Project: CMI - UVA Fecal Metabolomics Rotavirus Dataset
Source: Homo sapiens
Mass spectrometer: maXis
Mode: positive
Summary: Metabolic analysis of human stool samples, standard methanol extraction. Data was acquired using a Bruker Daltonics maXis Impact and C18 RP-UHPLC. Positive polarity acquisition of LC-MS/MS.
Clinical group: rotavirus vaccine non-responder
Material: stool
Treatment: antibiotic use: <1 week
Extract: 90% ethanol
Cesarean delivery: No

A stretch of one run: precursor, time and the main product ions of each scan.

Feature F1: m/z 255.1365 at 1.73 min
255.1387,1.00;163.0783,0.95;105.0324,0.25;155.0765,0.19;167.1398,0.19;84.9598,0.19;196.1088,0.19;82.0724,0.18;143.1092,0.18;171.0406,0.18;120.9401,0.17;206.9190,0.17;180.0303,0.17;198.1860,0.17;238.8681,0.17;81.0632,0.16;209.1728,0.16;117.0926,0.16;87.0464,0.15;99.0787,0.15;112.0889,0.15;194.0780,0.15;137.0756,0.14;209.0625,0.14;134.9294,0.13;238.1227,0.13;161.1381,0.11;121.0998,0.10;161.0104,0.10;185.9211,0.09;229.0557,0.09;210.0440,0.07;185.9826,0.06;221.1356,0.05

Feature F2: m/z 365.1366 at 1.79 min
365.1371,1.00;329.1701,0.19;281.1498,0.14;188.0884,0.10;242.0987,0.10;120.0821,0.09;177.9987,0.09;189.0520,0.09;105.0381,0.08;230.1328,0.08;122.0576,0.08;220.8764,0.08;311.0662,0.08;155.0036,0.08;301.0442,0.08;339.2271,0.08;149.0280,0.07;206.0138,0.07;247.0528,0.07;283.1300,0.07;155.1166,0.07;236.8411,0.07;292.9244,0.07;311.1273,0.07;203.1405,0.07;224.0107,0.07;273.0982,0.07;121.0288,0.06;186.0771,0.06;313.0737,0.06;328.1411,0.06;222.0179,0.06;347.1668,0.05;152.0736,0.05;281.0999,0.05;147.0483,0.05

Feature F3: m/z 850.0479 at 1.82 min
807.9961,1.00;808.9952,0.25;543.9551,0.12;850.0504,0.11;245.9320,0.09;250.9175,0.07;243.9412,0.07;432.7241,0.07;166.8710,0.07;563.9734,0.07;235.9656,0.06;194.9952,0.06;479.9494,0.06;583.9747,0.06;227.9259,0.06;282.9614,0.06;809.5547,0.06;349.0455,0.05;372.9893,0.05;399.0075,0.05;451.9469,0.05;572.9501,0.05;164.9137,0.05;216.9494,0.05;246.9129,0.05;164.9617,0.05;335.4070,0.05;388.9792,0.05;392.0327,0.05;140.0335,0.05;455.8717,0.05;608.1068,0.05;175.9872,0.05;224.1391,0.05;460.9985,0.04;212.9145,0.04

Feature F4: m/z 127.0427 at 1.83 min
84.9603,1.00;127.0454,0.60;109.0242,0.11;79.0160,0.10;83.0534,0.10;113.0180,0.10;100.0781,0.09;102.9513,0.09;87.0085,0.08;82.0637,0.08;93.0225,0.08;94.0215,0.08;84.9308,0.07;97.9884,0.07;80.9895,0.06;99.0051,0.06;99.0951,0.06;120.9826,0.04

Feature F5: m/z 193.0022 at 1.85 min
84.9609,1.00;193.0035,0.52;183.0180,0.43;165.0027,0.41;100.9918,0.40;164.9853,0.37;148.9918,0.32;166.9921,0.21;174.9941,0.17;178.9209,0.13;135.0427,0.13;148.9745,0.13;83.9329,0.11;95.0826,0.11;88.9669,0.10;143.0408,0.10;154.9524,0.09;162.9710,0.09;177.0079,0.09;87.0797,0.09;123.9620,0.09;150.0171,0.09;128.9936,0.07;119.0512,0.06;179.0099,0.06;146.9967,0.05;159.0950,0.04

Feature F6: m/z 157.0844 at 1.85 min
157.0856,1.00;87.0343,0.19;112.0771,0.19;116.9830,0.18;125.9849,0.17;131.0535,0.17;105.0347,0.15;149.0145,0.14;100.0406,0.12;125.0961,0.12;115.1127,0.12;124.9992,0.10;106.8747,0.05

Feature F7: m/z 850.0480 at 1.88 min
807.9991,1.00;809.0068,0.27;227.9294,0.20;675.9702,0.20;228.9113,0.12;693.9771,0.11;254.9723,0.11;245.9407,0.10;299.9323,0.09;249.9250,0.09;583.9736,0.08;850.0389,0.08;243.9395,0.08;168.8360,0.08;167.9435,0.07;248.9130,0.07;543.9490,0.06;544.9583,0.06;665.8440,0.06;491.9498,0.06;224.9235,0.06;319.9391,0.06;225.9444,0.06;113.9464,0.06;212.9152,0.05;500.9686,0.05;517.0705,0.05;543.8966,0.05;690.4781,0.05;808.4213,0.05;187.9433,0.05;294.9298,0.05;667.7398,0.05;807.5310,0.05;232.9552,0.05;234.9643,0.05

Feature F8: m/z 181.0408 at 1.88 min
159.9720,1.00;97.9681,0.65;141.9601,0.55;113.9668,0.29;90.9474,0.25;95.9759,0.24;131.9754,0.23;97.0750,0.20;115.9785,0.17;139.9829,0.16;163.0317,0.12;158.9728,0.12;177.9598,0.10;111.0465,0.09;112.9665,0.08;137.0825,0.08;171.0963,0.08;135.9482,0.07;123.0181,0.07;128.9820,0.07;134.0624,0.07;163.9389,0.06;170.9601,0.06;99.0054,0.06;165.0975,0.06;157.9981,0.05;173.0362,0.05;136.1439,0.04;148.9807,0.04

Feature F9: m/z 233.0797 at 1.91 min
233.0816,1.00;84.9595,0.18;162.9704,0.15;105.0348,0.13;190.9671,0.11;125.9874,0.10;163.0259,0.08;174.9921,0.08;192.9783,0.08;172.9711,0.07;141.9932,0.07;100.9672,0.06;174.0485,0.05;185.0973,0.05;215.1491,0.05;120.9833,0.05;151.0316,0.05;127.0783,0.05;157.9873,0.05;177.0194,0.05;214.0857,0.05;116.9871,0.05;146.9818,0.05;185.9865,0.05;118.9440,0.04;118.0875,0.04;150.9675,0.04;183.0231,0.04;112.9900,0.04;144.0671,0.04;151.1131,0.04;193.0055,0.04;191.0272,0.04;173.0724,0.04;85.0283,0.03;179.0081,0.03

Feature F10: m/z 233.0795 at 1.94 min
233.0806,1.00;162.9692,0.16;84.9582,0.13;181.0365,0.09;197.0159,0.08;162.0092,0.08;190.9609,0.07;205.9971,0.05;211.0146,0.05;148.9901,0.05;144.9563,0.05;208.9688,0.04;152.1066,0.04;149.0110,0.04;174.9758,0.04;85.0110,0.04;163.0331,0.04;160.9565,0.03;192.9878,0.03;196.9741,0.03;100.0779,0.03;125.9789,0.03;113.9667,0.03;151.9787,0.03;207.0048,0.03;102.9702,0.03;169.0864,0.03;189.0936,0.03;217.8684,0.03;112.0717,0.03;205.0421,0.03;83.0711,0.03;128.9623,0.03;157.9637,0.03;143.0642,0.03;116.9662,0.03

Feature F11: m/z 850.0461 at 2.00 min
808.0016,1.00;809.0103,0.21;245.9368,0.14;167.9407,0.08;227.9308,0.08;807.9188,0.06;346.9486,0.05;105.0350,0.05;567.6443,0.05;635.3455,0.05;114.9130,0.05;200.9534,0.05;228.9135,0.05;215.9736,0.04;498.0941,0.04;808.9418,0.04;212.9079,0.04;340.9195,0.04;95.0102,0.04;244.9881,0.04;277.8978,0.04;655.2344,0.04;297.0114,0.04;359.9502,0.04;574.0013,0.04;233.0738,0.04;392.9251,0.04;563.9619,0.04;683.6058,0.04;810.0302,0.04;204.0609,0.04;209.9505,0.04;252.0050,0.04;542.9603,0.04;154.9998,0.04;543.9484,0.04

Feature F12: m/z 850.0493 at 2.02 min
808.0045,1.00;809.0259,0.20;850.0521,0.20;359.9476,0.09;807.9288,0.09;225.9286,0.09;246.9204,0.08;299.9264,0.08;431.9509,0.07;655.9493,0.06;243.9402,0.06;389.9348,0.05;215.9684,0.05;430.8971,0.05;693.9856,0.05;230.9106,0.05;263.9500,0.05;269.8952,0.05;290.9043,0.05;337.1191,0.05;669.8729,0.05;391.9343,0.05;451.9659,0.05;304.9102,0.04;676.9652,0.04;288.0078,0.04;613.8555,0.04;223.9538,0.04;233.9093,0.04;240.7840,0.04;564.9902,0.04;309.1277,0.04;509.1215,0.04;807.8688,0.04;277.9202,0.04;428.9408,0.04

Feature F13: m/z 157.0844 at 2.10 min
157.0863,1.00;128.0246,0.21;98.0640,0.11;88.0233,0.10;139.0943,0.09;89.9384,0.08;96.9714,0.06;139.9626,0.05;131.9719,0.05

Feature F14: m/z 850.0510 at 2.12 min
807.9976,1.00;809.0100,0.18;675.9755,0.11;245.9353,0.07;543.9598,0.07;635.9836,0.06;234.9699,0.06;662.9163,0.06;248.9149,0.05;563.9569,0.04;810.0000,0.04;315.9410,0.04;647.8927,0.04;693.9791,0.04;808.0813,0.04;135.0058,0.03;175.9901,0.03;807.6718,0.03;339.9396,0.03;227.9243,0.03;313.0396,0.03;316.9212,0.03;439.9932,0.03;655.9817,0.03;320.9306,0.03;225.9353,0.03;228.9215,0.03;243.9449,0.03;389.1286,0.03;475.8550,0.03;500.9938,0.03;689.9440,0.03;583.9822,0.03;806.0963,0.03;177.9807,0.03;268.9245,0.03

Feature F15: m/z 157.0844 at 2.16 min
157.0830,1.00;149.0096,0.17;134.0456,0.17;86.0967,0.14;97.0265,0.14;139.1112,0.14;129.0303,0.14;95.0843,0.13;141.0867,0.13;97.0610,0.13;135.9448,0.12;139.9624,0.12;112.0795,0.12;118.9118,0.12;114.0166,0.12;132.9613,0.12;140.0765,0.10;136.1428,0.09;139.0752,0.07;120.0250,0.05

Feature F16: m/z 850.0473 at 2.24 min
808.0021,1.00;246.9226,0.20;809.0125,0.20;655.9702,0.18;247.9317,0.15;339.9451,0.15;227.9222,0.12;165.9462,0.10;332.7860,0.10;164.9973,0.09;521.0576,0.09;155.0047,0.09;472.9548,0.09;263.0184,0.08;675.9714,0.08;175.9950,0.08;474.9611,0.08;810.0020,0.08;207.9316,0.07;237.9717,0.07;583.9698,0.07;172.0014,0.07;300.9302,0.07;807.9230,0.07;95.0125,0.07;297.9213,0.07;408.4537,0.07;231.9073,0.06;565.9980,0.06;808.7354,0.06;332.8181,0.06;481.7089,0.06;359.9478,0.06;449.2458,0.06;451.9645,0.06;563.9709,0.06

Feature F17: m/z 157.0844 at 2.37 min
157.0847,1.00;106.9881,0.19;120.0145,0.18;111.0828,0.14;83.0153,0.13;140.0062,0.13;84.0842,0.12;97.0670,0.12;139.1104,0.12;99.0817,0.11;112.9928,0.10;139.9630,0.10;118.9525,0.09;110.9555,0.08;110.1023,0.03

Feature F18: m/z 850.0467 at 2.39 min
807.9985,1.00;227.9274,0.21;809.0087,0.14;675.9795,0.11;563.9752,0.09;543.9612,0.09;319.9447,0.08;693.9874,0.08;165.9384,0.07;411.9402,0.06;338.9279,0.06;228.9122,0.05;461.0003,0.05;186.0460,0.05;349.9827,0.05;610.9293,0.05;226.9172,0.05;144.0289,0.05;317.9523,0.05;131.9561,0.05;245.9411,0.05;318.9309,0.05;225.9275,0.04;648.8168,0.04;210.9220,0.04;359.9387,0.04;571.9822,0.04;451.9473,0.04;755.4174,0.04;803.4005,0.04;90.0161,0.04;163.0201,0.04;370.9789,0.04;613.4672,0.04;632.2718,0.04;276.9742,0.04

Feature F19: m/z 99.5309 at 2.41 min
87.0053,1.00;79.0184,0.59;85.0175,0.45;97.0336,0.43;88.0221,0.41;97.0088,0.35

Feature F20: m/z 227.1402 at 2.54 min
227.1397,1.00;209.1306,0.72;123.0920,0.71;149.0600,0.11;210.1325,0.09;87.0432,0.07;124.0944,0.04;105.0346,0.04;163.1210,0.03;141.1038,0.03;81.0723,0.02;208.1440,0.02;135.8683,0.02;125.0560,0.02;94.9796,0.02;110.0801,0.01;140.0835,0.01;152.0781,0.01;150.0921,0.01;159.9720,0.01;211.1301,0.01;91.0528,0.01;209.0890,0.01;157.0149,0.01;161.1300,0.01;111.0868,0.01;128.0704,0.01;191.0567,0.01;84.0796,0.01;128.0912,0.01;135.0927,0.01;165.0586,0.01;169.0824,0.01;167.0199,0.01;109.0614,0.01;150.0693,0.01

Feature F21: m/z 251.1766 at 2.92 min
234.1510,1.00;251.1771,0.79;165.1384,0.30;87.0436,0.24;235.1553,0.21;119.0719,0.10;111.0930,0.10;134.0597,0.10;114.0672,0.10;109.0755,0.09;188.1472,0.08;166.1417,0.07;144.0789,0.05;234.1862,0.05;164.0731,0.05;195.1129,0.05;145.0975,0.04;117.0931,0.04;133.0862,0.04;167.1565,0.04;134.0816,0.04;137.1064,0.04;143.0918,0.04;176.0700,0.04;107.0223,0.04;122.0979,0.03;129.0809,0.03;131.0782,0.03;214.0822,0.03;101.0589,0.03;117.0622,0.03;135.0808,0.03;160.1206,0.03;124.0993,0.03;163.0597,0.03;188.1047,0.03

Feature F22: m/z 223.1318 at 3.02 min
223.1313,1.00;207.1387,0.13;123.0802,0.12;179.1549,0.10;107.0843,0.10;130.9997,0.10;149.0936,0.09;178.0924,0.09;165.1274,0.09;164.0682,0.09;205.1747,0.08;190.9803,0.08;91.0537,0.07;115.0060,0.07;121.0848,0.07;206.1694,0.07;133.0149,0.07;110.0711,0.06;124.0677,0.06;147.0819,0.06;134.0596,0.06;155.0470,0.06;156.0908,0.06;189.0886,0.06;205.0149,0.06;152.1269,0.06;170.0616,0.06;119.0830,0.06;147.1124,0.06;180.0701,0.06;207.9475,0.06;141.9637,0.05;144.9969,0.05;205.1288,0.05;151.1082,0.05;162.1376,0.05

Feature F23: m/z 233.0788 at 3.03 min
158.1538,1.00;83.0867,0.82;81.0338,0.71;101.0563,0.62;109.0636,0.59;84.9596,0.58;125.9877,0.57;222.1050,0.56;151.0547,0.51;188.0906,0.50;121.0786,0.49;81.0701,0.48;131.0827,0.47;136.0961,0.46;223.0983,0.46;94.0674,0.45;166.0641,0.45;172.0591,0.44;216.0985,0.44;149.0563,0.43;206.0709,0.42;129.0626,0.41;133.1007,0.41;153.1042,0.41;187.0491,0.41;115.0444,0.40;169.0567,0.40;151.8689,0.39;85.1019,0.38;135.0896,0.38;191.9691,0.38;107.0876,0.37;189.1265,0.36;135.1127,0.35;145.0600,0.35;98.0588,0.34

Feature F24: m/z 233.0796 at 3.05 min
233.0804,1.00;115.0540,0.11;189.0955,0.10;204.0396,0.10;97.0334,0.10;180.0781,0.10;217.1161,0.09;161.0227,0.09;133.1020,0.09;168.0762,0.09;182.0575,0.09;186.1056,0.09;211.0165,0.09;166.0734,0.09;170.0760,0.09;193.1372,0.09;218.1749,0.09;228.9796,0.09;149.0084,0.08;197.1211,0.08;189.1473,0.08;173.0557,0.08;175.0889,0.08;216.0662,0.08;116.9910,0.08;169.0679,0.08;207.0511,0.08;118.0292,0.07;151.1124,0.07;84.0562,0.07;162.9699,0.07;216.1635,0.07;143.0474,0.07;148.9929,0.07;166.1426,0.07;198.8194,0.07

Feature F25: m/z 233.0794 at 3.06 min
233.0812,1.00;109.0661,0.12;193.1728,0.09;99.0841,0.09;162.1181,0.08;193.1236,0.07;133.1018,0.07;205.0816,0.07;186.0580,0.07;136.1041,0.07;85.0670,0.06;115.9910,0.06;140.1115,0.06;173.1414,0.06;132.0829,0.06;119.0392,0.06;191.9478,0.05;150.0940,0.05;146.9592,0.05;101.9779,0.05;151.0721,0.05;166.0524,0.05;187.9316,0.05;211.0767,0.05;100.1125,0.05;122.0972,0.05;122.0590,0.05;174.0674,0.05;174.1133,0.05;127.1110,0.05;145.0774,0.05;160.1147,0.05;216.1094,0.05;100.0767,0.04;194.0600,0.04;223.0645,0.04

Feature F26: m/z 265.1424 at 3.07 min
265.1434,1.00;153.1399,0.13;162.0898,0.12;87.0439,0.09;249.1439,0.09;122.0901,0.09;147.0943,0.08;179.1585,0.08;207.1414,0.07;109.0771,0.07;194.1500,0.07;149.0924,0.07;177.1384,0.07;83.0496,0.06;255.1476,0.06;167.1079,0.06;213.1095,0.06;221.1919,0.06;98.0602,0.06;218.0753,0.05;219.1142,0.05;112.0924,0.05;162.1253,0.05;209.0645,0.05;212.0517,0.05;125.0705,0.05;127.0758,0.05;105.0344,0.05;226.9097,0.05;110.0723,0.05;168.0905,0.05;204.1454,0.05;181.1726,0.05;199.7834,0.05;203.1531,0.05;150.1219,0.04

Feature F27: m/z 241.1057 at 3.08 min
241.1058,1.00;195.0636,0.11;164.0789,0.10;123.0806,0.09;223.1324,0.08;105.0363,0.07;169.0834,0.07;183.1056,0.07;203.0688,0.07;213.0745,0.06;159.0738,0.06;194.1270,0.06;167.1095,0.06;166.0594,0.06;151.0753,0.06;212.1016,0.06;85.0658,0.06;87.0421,0.05;215.0671,0.05;99.0455,0.05;119.0819,0.05;96.0779,0.05;121.1005,0.05;125.9406,0.05;207.1343,0.05;205.0504,0.05;184.0581,0.04;231.0935,0.04;110.0618,0.04;238.2853,0.04;129.1305,0.04;179.1138,0.04;193.1020,0.04;137.0600,0.04;183.0269,0.04;194.1601,0.04

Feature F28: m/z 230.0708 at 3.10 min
105.0337,1.00;150.0634,0.47;149.0607,0.37;230.0704,0.29;106.0371,0.26;215.0243,0.25;179.0019,0.20;197.0133,0.20;160.9914,0.15;77.0384,0.10;207.0564,0.09;181.0401,0.08;225.0662,0.07;117.0021,0.06;145.0187,0.06;163.0299,0.06;151.0662,0.05;95.0491,0.04;212.0992,0.03;119.0008,0.03;100.9916,0.02;180.0044,0.02;184.0063,0.02;216.0258,0.02;193.1570,0.02;147.9841,0.02;161.9951,0.02;165.9919,0.02

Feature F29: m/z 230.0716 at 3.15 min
150.0648,1.00;149.0606,0.51;105.0338,0.50;230.0731,0.39;77.0371,0.39;106.0374,0.30;207.0534,0.23;160.9898,0.20;215.0243,0.19;225.0659,0.18;197.0135,0.17;193.1233,0.13;119.0013,0.12;142.1612,0.10;211.1406,0.10;161.9940,0.10;191.0651,0.10;148.9462,0.10;159.0815,0.09;113.0624,0.09;161.1099,0.09;183.1337,0.08;161.0744,0.08;212.1033,0.08;100.0491,0.08;94.0728,0.08;135.0822,0.07;179.0032,0.07;145.0128,0.07;79.0537,0.07;100.9887,0.07;114.9594,0.07;131.0178,0.07;149.0948,0.07;171.0979,0.07;213.1719,0.07

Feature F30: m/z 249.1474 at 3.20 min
249.1489,1.00;135.0907,0.20;247.0737,0.17;218.0709,0.07;131.0870,0.06;245.1156,0.06;203.1293,0.05;118.0735,0.05;150.1119,0.05;161.0582,0.05;107.0885,0.05;157.0777,0.05;123.0788,0.05;122.0891,0.05;149.1053,0.05;183.0637,0.05;155.1098,0.04;131.0097,0.04;154.0820,0.04;84.9595,0.04;114.1022,0.04;140.0415,0.04;194.9941,0.04;202.9969,0.04;147.0987,0.04;187.0244,0.04;224.0026,0.04;109.1021,0.04;123.0474,0.04;125.0875,0.04;161.9943,0.04;191.9697,0.04;178.1555,0.04;194.1153,0.04;225.2138,0.04;132.9629,0.04
